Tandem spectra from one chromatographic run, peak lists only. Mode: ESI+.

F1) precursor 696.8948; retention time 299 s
S (40-100%): [120.0798; 130.0851; 133.0860; 136.0757; 180.1020; 217.0948; 261.1294; 287.1443; 393.2075; 437.2284; 481.2626]
M (10-40%): [166.0866; 173.0769; 177.1102; 195.1261; 245.1532; 265.1336; 272.1520; 305.1630; 349.1786; 525.2830; 653.3286]

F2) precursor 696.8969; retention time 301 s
S (40-100%): [133.0848; 177.1101; 180.1018; 261.1296; 349.1823; 437.2365; 525.2873]
M (10-40%): [99.0435; 137.0567; 155.0717; 166.0880; 175.0921; 207.1068; 213.0822; 226.1218; 244.0925; 305.1591; 305.1913; 373.1787; 393.2099; 481.2602; 554.2607]

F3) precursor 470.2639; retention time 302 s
S (40-100%): [345.1795; 470.2644]
M (10-40%): [110.0711; 156.0759; 166.0846; 180.1012; 285.1575; 344.1712; 346.1271; 346.1812]
W (0-10%): [99.0448; 120.0830; 152.0684; 157.0797; 168.1059; 182.0916; 199.1785; 245.1800; 271.1437; 303.1643; 347.1822; 468.3091]

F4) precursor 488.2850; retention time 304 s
S (40-100%): [196.1070]
M (10-40%): [178.0967; 184.1078; 488.2872]
W (0-10%): [110.0702; 180.1012; 197.1081; 474.3513]

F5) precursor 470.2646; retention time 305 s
S (40-100%): [345.1806; 470.2645]
M (10-40%): [346.1830]
W (0-10%): [126.0896; 156.0760; 166.0847; 180.1019; 271.1430; 272.1502; 285.1569; 303.1717; 344.1723]

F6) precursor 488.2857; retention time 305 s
S (40-100%): [196.1072]
M (10-40%): [178.0971; 197.1107; 488.2852]
W (0-10%): [110.0718; 155.0687; 160.0861; 173.0735; 180.1025; 184.1083; 293.1871; 345.1481; 360.1435; 471.2547]

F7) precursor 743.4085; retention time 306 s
S (40-100%): [743.4044]
M (10-40%): [133.0847; 419.2258; 437.2377; 740.4053; 740.8953; 741.4077]
W (0-10%): [173.0887; 177.1127; 180.1026; 185.0894; 186.0835; 199.1069; 200.1432; 201.1180; 217.1041; 249.1614; 261.1280; 349.1791; 375.2002; 473.2386; 481.2514]

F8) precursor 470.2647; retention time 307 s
S (40-100%): [345.1800; 470.2649]
M (10-40%): [166.0850; 346.1848]
W (0-10%): [126.0910; 180.1016; 194.0807; 272.1523; 285.1586; 344.1708; 347.1871]

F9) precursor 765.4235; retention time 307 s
S (40-100%): [765.4205]
M (10-40%): [133.0842; 437.2360; 762.4053; 762.9076]
W (0-10%): [113.0613; 136.0736; 147.1187; 173.1306; 177.1105; 226.1174; 229.1549; 261.1310; 349.1887; 388.1363; 393.2003; 481.2597; 518.2190; 525.2903; 526.2916; 585.2559; 763.4044]

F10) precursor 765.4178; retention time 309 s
S (40-100%): [765.4175]
M (10-40%): [133.0854; 180.1023; 762.4030; 762.9183]
W (0-10%): [136.0751; 171.1395; 173.0901; 177.1103; 215.1089; 228.1405; 287.1452; 289.1101; 305.1855; 339.2330; 349.1818; 350.1877; 376.1528; 446.2359; 525.2869; 762.9061; 763.4119]

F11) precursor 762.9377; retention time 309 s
S (40-100%): [133.0835; 163.0399; 177.1121; 180.0988; 243.1180; 349.1841; 350.1902; 419.2378; 437.2402; 481.2544; 525.2839]
M (10-40%): [132.0803; 159.0920; 199.0939; 252.1027; 331.1778; 393.2130; 433.1994; 569.3231; 613.3329; 615.2538; 636.2979]

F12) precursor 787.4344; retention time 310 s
S (40-100%): [787.4308]
M (10-40%): [133.0867; 166.0903; 180.1026; 437.2423; 784.4332; 784.9270; 785.4193]
W (0-10%): [129.1035; 187.1066; 188.0986; 199.1819; 201.1176; 202.1231; 219.1144; 221.1331; 353.2155; 481.2547; 525.3006; 613.3356; 784.2952; 784.3839]

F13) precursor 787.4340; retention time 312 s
S (40-100%): [787.4267]
M (10-40%): [130.0524; 133.0866; 136.0725; 177.1127; 278.1492; 305.1592; 350.1784; 382.2148; 392.1721; 437.2191; 481.2604; 525.2843; 574.1630; 580.2902; 784.4143; 784.9397; 785.4123]
W (0-10%): [143.1246; 217.1029; 233.1664; 658.3715]

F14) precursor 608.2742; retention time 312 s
S (40-100%): [136.0744; 344.1698; 348.1169; 468.2471; 593.3256]
M (10-40%): [120.0798; 180.1019; 235.0402; 291.1747; 301.1558; 340.1781; 343.1636; 446.1530; 461.1963; 467.2409; 469.2435; 470.2666; 482.2368; 496.1947; 523.1843; 564.7805; 591.3344]

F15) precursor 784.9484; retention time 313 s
S (40-100%): [133.0860; 375.2070; 784.9382]
M (10-40%): [111.0392; 113.0606; 137.0594; 159.0899; 177.1130; 180.1046; 181.1035; 200.1364; 217.1057; 219.1257; 229.1530; 237.1380; 261.1307; 274.1293; 283.1107; 305.1522; 370.1818; 397.2150; 498.2222]

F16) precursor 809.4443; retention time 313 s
S (40-100%): [809.4451]
M (10-40%): [133.0839; 159.0853; 168.1014; 180.1048; 305.1594; 481.2633; 525.2834; 806.4344; 807.4457]
W (0-10%): [129.1003; 172.1206; 173.1200; 175.1188; 177.1116; 206.0496; 261.1259; 273.0753; 293.1776; 393.2074; 419.2217; 507.2567]

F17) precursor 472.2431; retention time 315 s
S (40-100%): [180.1007]
M (10-40%): [181.1035; 303.1705; 347.1583]
W (0-10%): [124.0741; 166.0812; 168.0624; 348.1668]

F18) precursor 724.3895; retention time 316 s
S (40-100%): [599.3080; 724.3939]
M (10-40%): [102.0579; 126.0932; 136.0771; 173.0956; 180.0997; 233.1625; 293.1874; 400.2009; 430.3338; 474.2176; 475.2176; 525.2540; 600.3112; 622.0430; 722.3607]
W (0-10%): [168.1008; 198.1237; 305.1921; 307.1257; 345.1776]

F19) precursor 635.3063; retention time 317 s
S (40-100%): [510.2248]
M (10-40%): [180.1017; 343.1272; 511.2216; 635.3111]
W (0-10%): [101.0723; 120.0813; 137.0586; 147.0800; 151.0405; 197.1262; 267.1626; 284.1409; 327.0948; 331.1548; 344.1321; 345.1298; 413.2156; 450.2083; 509.1766; 512.2248; 532.2780]

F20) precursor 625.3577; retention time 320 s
S (40-100%): [468.2493; 593.3295; 622.0272]
M (10-40%): [180.1026; 301.1528; 344.1703; 469.2533; 540.0084; 594.3351; 623.0292]
W (0-10%): [329.1448; 343.1639; 345.1793; 393.9708; 413.9768; 415.9727; 455.9862; 466.2309; 475.9853; 477.9898; 541.0034; 558.0187]

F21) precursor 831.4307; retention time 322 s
S (40-100%): [180.1008; 316.1498]
M (10-40%): [120.0786; 173.1292; 201.1231; 203.1115; 215.1402; 229.1606; 235.1058; 271.1685; 273.1135; 303.1697; 305.1802; 317.1591; 331.0709; 341.1432; 385.1695; 470.2558; 529.3503; 595.3531; 631.2874; 663.2930]

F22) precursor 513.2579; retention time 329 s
S (40-100%): [388.1738]
M (10-40%): [168.1033; 180.0993; 389.1821; 390.1813]
W (0-10%): [107.0487; 126.0954; 130.0672; 172.0807; 194.1168; 236.1011; 276.0976; 285.1207; 294.1973; 305.1832; 315.1047; 325.1479; 328.1266; 381.1461; 391.1595; 449.2557; 480.2027]

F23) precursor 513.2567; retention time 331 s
S (40-100%): [388.1739; 396.3253]
M (10-40%): [107.0500; 120.0837; 126.0902; 130.0577; 133.0869; 144.0821; 147.1162; 166.0831; 180.1031; 203.0683; 346.1595; 389.1771; 397.3253; 399.1954; 495.2063; 497.2298]
W (0-10%): [124.0770; 165.0485; 178.1143; 345.1424]

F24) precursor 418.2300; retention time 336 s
S (40-100%): [180.1007; 232.0967; 292.1157]
M (10-40%): [126.0910; 150.0878; 193.1102; 218.0774; 219.0820; 220.0968; 221.1029; 233.0944; 264.1226; 293.1164; 294.1377]
W (0-10%): [138.0896; 162.0922; 176.1055; 233.1480; 246.1120; 327.1648; 343.1627; 344.1632]

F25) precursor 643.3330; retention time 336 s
S (40-100%): [180.1012; 303.1761; 469.2525]
M (10-40%): [120.0820; 133.0873; 151.0356; 156.0974; 181.1056; 194.1097; 261.1597; 269.1186; 291.1649; 293.1808; 296.1079; 299.1503; 365.1713; 468.2472; 493.2396; 500.2317; 502.2288; 516.2352; 518.2447]

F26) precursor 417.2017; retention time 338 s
S (40-100%): [180.1003; 292.1161]
M (10-40%): [126.0886; 160.0728; 181.1044; 204.1056; 218.0755; 232.0963; 233.0991; 236.1250; 274.1083; 293.1203; 401.1426; 417.2032]
W (0-10%): [148.1059; 162.0933; 165.0908; 166.0865; 190.0464; 193.1051; 220.0942; 264.1140]

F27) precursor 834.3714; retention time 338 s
S (40-100%): [180.1009]
M (10-40%): [181.1060; 305.1858; 530.1939]
W (0-10%): [126.0915; 168.0977; 306.1915; 531.2023]

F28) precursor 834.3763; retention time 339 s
S (40-100%): [180.1013]
M (10-40%): [181.1057; 305.1849; 530.1943]
W (0-10%): [136.0742; 306.1877; 531.1956]

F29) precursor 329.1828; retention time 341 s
S (40-100%): [329.1825]
M (10-40%): [103.0577; 107.0816; 123.0487; 124.0142; 125.0834; 127.0698; 130.0311; 147.0800; 148.0763; 155.0808; 177.1659; 182.1140; 184.0953; 204.0993; 205.0492; 209.0966; 210.0836; 240.0917; 275.1536; 285.1711]
W (0-10%): [105.0671]

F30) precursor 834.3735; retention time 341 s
S (40-100%): [180.1017]
M (10-40%): [181.1046; 305.1851; 530.1951]
W (0-10%): [531.1932]

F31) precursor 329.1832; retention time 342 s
S (40-100%): [329.1823]
M (10-40%): [126.0912; 136.0701; 148.0736; 213.0530; 220.0655; 228.0919; 247.1844; 311.0892]
W (0-10%): [129.0674; 131.0145; 181.1112; 187.0033; 194.0793; 203.1353; 204.0984; 211.1597; 259.1225; 267.1543; 273.1782; 312.1511; 312.7168]

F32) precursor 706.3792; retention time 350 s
S (40-100%): [706.3797]
M (10-40%): [581.2948]
W (0-10%): [111.0418; 126.0881; 180.0988; 201.1249; 289.1170; 290.1187; 303.1794; 343.1645; 397.1944; 431.1793; 439.1836; 454.1861; 455.1991; 456.2119; 504.2438; 530.1861; 552.2662; 580.2885; 582.3032; 704.3685]

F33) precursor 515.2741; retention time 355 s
S (40-100%): [168.1010]
M (10-40%): [126.0192; 150.0919; 163.0750; 169.1055; 180.1010; 223.0946; 275.1757; 293.1862; 337.2514; 462.2659]
W (0-10%): [108.0798; 126.0883; 137.0586; 161.0639; 177.0886; 205.0835; 208.0621; 213.1641; 233.1598; 294.1892; 319.2401]

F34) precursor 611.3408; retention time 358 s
S (40-100%): [180.1003]
M (10-40%): [181.1035; 303.1685; 305.1843]
W (0-10%): [133.0657; 136.0768; 160.0933; 164.0695; 173.0888; 199.1101; 233.1288; 259.1768; 287.1225; 287.1434; 317.0980; 317.1490; 359.2002; 361.1761; 408.2046; 485.2524; 486.2490; 609.3359]

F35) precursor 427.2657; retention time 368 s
S (40-100%): [427.2660]
M (10-40%): [87.0563; 109.0612; 141.9926; 145.0237; 147.1188; 160.0798; 180.1007; 187.1051; 194.1957; 220.8111; 237.1645; 241.0414; 251.0715; 291.1605; 297.1024; 298.1564; 301.1936; 311.9054; 312.0880; 333.2044; 349.0412]

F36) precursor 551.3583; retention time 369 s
S (40-100%): [301.1899; 426.2724; 551.3571]
M (10-40%): [126.0904; 299.1727; 300.1820; 302.1895; 424.2611; 425.2690; 427.2752; 549.3494]
W (0-10%): [133.0642; 133.1017; 168.0987; 180.1010; 193.1253; 199.1409; 201.1365; 237.1412; 247.1331; 303.1651; 466.2353]

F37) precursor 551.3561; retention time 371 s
S (40-100%): [301.1893; 426.2719; 427.2734; 551.3560]
M (10-40%): [105.0684; 123.1150; 157.1100; 179.0814; 180.1002; 188.1006; 209.1300; 274.1131; 291.1710; 299.1732; 300.1787; 302.1945; 305.1307; 345.1832; 351.1242; 397.1718; 425.2640; 549.3408]

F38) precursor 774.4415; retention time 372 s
S (40-100%): [357.1834; 482.2728; 649.3699; 774.4410]
M (10-40%): [110.0707; 129.1009; 180.1000; 181.0499; 229.1579; 266.1484; 292.1045; 346.1805; 358.1886; 403.1640; 405.2343; 411.2172; 467.2149; 469.2244; 483.2815; 484.2964; 543.3016; 650.3609]

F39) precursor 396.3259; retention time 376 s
S (40-100%): [396.3248]
M (10-40%): [163.0761; 330.2427; 359.2634]
W (0-10%): [95.0667; 107.0463; 129.0709; 147.0773; 161.0910; 168.0996; 180.1026; 190.0821; 199.1465; 213.1274; 219.0573; 231.1736; 245.1880; 273.1753; 300.1805; 309.1749; 360.2741; 394.3336]

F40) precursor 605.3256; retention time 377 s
S (40-100%): [166.0838; 168.1008; 180.1001; 315.0510; 327.2108; 480.1287; 481.1313]
M (10-40%): [126.0882; 134.0962; 167.0953; 177.0508; 275.1762; 287.1357; 301.1053; 301.1450; 316.0559; 328.2107; 345.1506; 465.2121; 482.1345; 552.3272; 605.3262]

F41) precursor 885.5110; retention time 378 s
S (40-100%): [885.5117]
M (10-40%): [180.0998; 293.1772; 343.1628; 635.3484; 760.4250]
W (0-10%): [123.0446; 177.0579; 188.1553; 192.1076; 289.1635; 297.2333; 303.1756; 466.2379; 468.2474; 589.2976; 639.3297; 704.2889; 756.2454; 882.3532; 882.4754; 883.4805]

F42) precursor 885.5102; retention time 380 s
S (40-100%): [885.5101]
M (10-40%): [180.0988; 305.1837; 343.1644; 468.2479; 760.4337; 883.5064]
W (0-10%): [181.1034; 309.0723; 344.1677; 345.1731; 351.1133; 431.1900; 469.2581; 488.2357; 515.3213; 592.2850; 595.3442; 617.3251; 670.2833; 758.4184; 761.4264]

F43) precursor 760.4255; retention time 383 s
S (40-100%): [343.1646; 344.1634; 760.4286]
M (10-40%): [180.0998; 456.2529; 468.2493; 469.2500; 470.2605]
W (0-10%): [168.0926; 208.1008; 287.1353; 293.1924; 297.1206; 339.7314; 357.1685; 409.1933; 412.2777; 472.2704; 481.2502; 591.3370; 635.3420; 758.4123]

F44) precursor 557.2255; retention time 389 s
S (40-100%): [557.2259]
M (10-40%): [180.1015; 259.0923; 263.1404; 284.0930; 285.1228; 287.1454; 407.1631; 419.1188; 421.1743; 421.2209; 433.1795]
W (0-10%): [139.0493; 184.0492; 247.1363; 258.0978; 286.1245; 289.1590; 319.1024; 422.1712; 438.1481; 555.2987]

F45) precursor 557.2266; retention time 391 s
S (40-100%): [168.0967; 557.2255]
M (10-40%): [130.0694; 137.0613; 146.0618; 147.1183; 162.1062; 174.0731; 180.1061; 187.1552; 246.1338; 285.1242; 301.1530; 336.2257; 339.2686; 349.1555; 394.2523; 405.1716; 421.1797; 430.2192; 455.1543; 554.2998]

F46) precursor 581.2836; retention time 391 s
S (40-100%): [151.0377; 271.0963]
M (10-40%): [74.0401; 133.0647; 146.0954; 152.0437; 168.0990; 169.1016; 177.1101; 180.0996; 267.1942; 272.0977; 275.1828; 285.1123; 285.1801; 289.1031; 290.1120; 291.1429; 293.0249; 293.1809; 323.1680; 579.3123]

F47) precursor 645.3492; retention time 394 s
S (40-100%): [180.1015; 181.1046]
M (10-40%): [126.0944; 127.0978; 166.0878; 175.0897; 177.1060; 181.0470; 208.0919; 215.1369; 303.1642; 305.1454; 305.1819; 344.1748]
W (0-10%): [139.0401; 155.0653; 162.0862; 179.0652; 273.1625; 275.1715; 277.1490; 293.1855]

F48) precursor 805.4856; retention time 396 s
S (40-100%): [180.1014; 305.1850; 513.3057]
M (10-40%): [148.1104; 181.1045; 209.1273; 293.1852; 306.1906; 388.2224; 501.3042; 514.3079]
W (0-10%): [165.1361; 166.1415; 206.0807; 210.1317; 303.1714; 307.1975; 389.2266; 492.2360; 502.3083; 515.3132; 617.3275]

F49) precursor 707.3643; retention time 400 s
S (40-100%): [582.2802; 707.3637]
M (10-40%): [290.1006; 439.1875; 457.1957; 470.2642; 564.2679; 583.2826; 595.3484]
W (0-10%): [344.1742; 345.1761; 379.1612; 397.1762; 440.1899; 458.2011; 471.2653; 522.2556; 546.2643; 565.2704; 580.2661; 596.3540; 689.3496]

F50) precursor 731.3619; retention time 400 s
S (40-100%): [492.2477; 617.3306]
M (10-40%): [136.0723; 177.0565; 180.0990; 190.0814; 202.0822; 226.1118; 315.1699; 325.1556; 367.1564; 439.1891; 493.2516; 618.3336; 619.3343; 729.3443]
W (0-10%): [255.1381; 293.1932; 448.2553; 552.5179; 573.3000; 587.2872]

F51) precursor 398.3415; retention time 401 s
S (40-100%): [398.3416]
M (10-40%): [135.1094; 137.0944; 180.0996; 187.1164]
W (0-10%): [108.0814; 119.1118; 149.1007; 155.0837; 175.1080; 201.1287; 201.1654; 203.1356; 214.1335; 215.1761; 225.1414; 258.0643; 264.0830; 289.1355; 301.1968; 304.1015; 339.0312]

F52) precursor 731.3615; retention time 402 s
S (40-100%): [617.3271]
M (10-40%): [168.1043; 180.1028; 202.0825; 274.0995; 310.1461; 313.1497; 315.1543; 321.1376; 323.1749; 327.1702; 438.2844; 470.2683; 492.2470; 573.3510; 616.3227; 618.3318; 729.3353]
W (0-10%): [206.0826; 214.0173; 309.1347; 547.2789]

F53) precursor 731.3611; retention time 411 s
S (40-100%): [617.3297; 618.3322]
M (10-40%): [126.0850; 180.0996; 202.0792; 315.1644; 325.1443; 439.1752; 448.2518; 492.2482]
W (0-10%): [165.1023; 168.1003; 190.0808; 210.0782; 240.1290; 323.1654; 367.1581; 453.1531; 493.2550; 573.3462; 619.3214; 631.3456]

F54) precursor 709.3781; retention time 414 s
S (40-100%): [292.1163; 470.2624; 595.3512; 596.3520]
M (10-40%): [126.0908; 293.1174; 345.1824; 417.1989; 471.2701]
W (0-10%): [157.0821; 168.0983; 180.1006; 270.0997; 274.1072; 292.1801; 346.1799; 418.2045; 419.2005; 469.2312; 470.3402; 597.3568; 707.4353]

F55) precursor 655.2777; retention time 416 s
S (40-100%): [655.2776]
M (10-40%): [180.1012]
W (0-10%): [166.0806; 178.0587; 199.1830; 201.0867; 216.1310; 288.0891; 301.1404; 303.1659; 336.2133; 408.2567; 423.1746; 425.2380; 457.6835; 476.1996; 484.2483; 583.2524; 591.3130; 600.2300; 653.3139; 653.4215]

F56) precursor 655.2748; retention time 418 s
S (40-100%): [655.2758]
M (10-40%): [168.1026; 180.1005; 345.1879; 372.0790; 466.2350; 467.2467]
W (0-10%): [48.9479; 112.0773; 134.1179; 159.0819; 177.0551; 191.1414; 214.0262; 234.1387; 321.1779; 343.1634; 359.2568; 450.1915; 485.2506; 635.1886; 653.3436]

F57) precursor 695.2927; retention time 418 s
S (40-100%): [202.0822]
M (10-40%): [148.0705; 180.1040; 203.0832; 327.1670; 596.3499]
W (0-10%): [188.1141; 226.0761; 240.1750; 268.2537; 301.1108; 320.3947; 327.2255; 328.1656; 342.1129; 349.2058; 353.0112; 358.2403; 385.9148; 496.2729; 535.2162; 651.2903]

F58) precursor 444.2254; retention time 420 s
S (40-100%): [202.0828; 315.1663; 444.2284]
M (10-40%): [105.0680; 121.1032; 130.0667; 148.0758; 151.0749; 154.1146; 161.0964; 161.1286; 190.0779; 199.1503; 241.1589; 242.0764; 245.1497; 287.1923; 295.1596; 307.1995; 327.1609; 369.2893; 389.2665]

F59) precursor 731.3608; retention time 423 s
S (40-100%): [617.3260]
M (10-40%): [202.0819; 311.1387; 315.1656; 327.1675; 492.2484; 493.2522; 595.3463; 596.3445; 618.3318]
W (0-10%): [190.0824; 251.1255; 312.1403; 323.1666; 367.1566; 436.2174; 437.2246; 439.1802; 470.2598; 471.2625; 573.3506; 597.3459]

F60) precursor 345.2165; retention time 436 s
S (40-100%): [184.0736; 284.2037; 285.1999; 345.2140]
M (10-40%): [133.0732; 134.0672; 146.0593; 147.0530; 162.0576; 173.0627; 185.0805; 187.0875; 199.0863; 201.0627; 205.0637; 206.0686; 219.0749; 240.2360; 286.2019; 294.2825; 299.1514; 328.2016]

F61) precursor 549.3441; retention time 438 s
S (40-100%): [180.1012; 257.1639]
M (10-40%): [134.0951]
W (0-10%): [119.0686; 120.0829; 124.0764; 135.0963; 137.1054; 162.0921; 181.1054; 245.1602; 258.1708; 259.1100; 295.1407; 299.1759; 305.1847; 333.2398; 339.1452; 424.2634; 425.2709; 531.3389; 547.3202]

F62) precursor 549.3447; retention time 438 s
S (40-100%): [180.1010]
M (10-40%): [181.1046; 257.1631]
W (0-10%): [120.0779; 124.0766; 132.0825; 133.0867; 134.0968; 138.0868; 150.1002; 255.1474; 258.1644; 293.1881; 299.1745; 305.1783; 320.1139; 424.2598; 439.3179; 533.2984; 547.3059; 547.3484]

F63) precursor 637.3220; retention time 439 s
S (40-100%): [345.1448]
M (10-40%): [180.1025; 346.1465]
W (0-10%): [133.0817; 148.0653; 178.1170; 191.0646; 304.3204; 315.1677; 316.1667; 321.1354; 333.1538; 347.1518; 348.8818; 353.1944; 359.1163; 360.3052; 379.2124; 385.1383; 414.1740; 508.2116; 593.5622]

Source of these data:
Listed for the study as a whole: Homo sapiens, Rattus norvegicus
Mass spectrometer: maXis
Preparation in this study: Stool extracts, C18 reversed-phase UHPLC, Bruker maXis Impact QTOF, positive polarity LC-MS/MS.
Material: stool
Method: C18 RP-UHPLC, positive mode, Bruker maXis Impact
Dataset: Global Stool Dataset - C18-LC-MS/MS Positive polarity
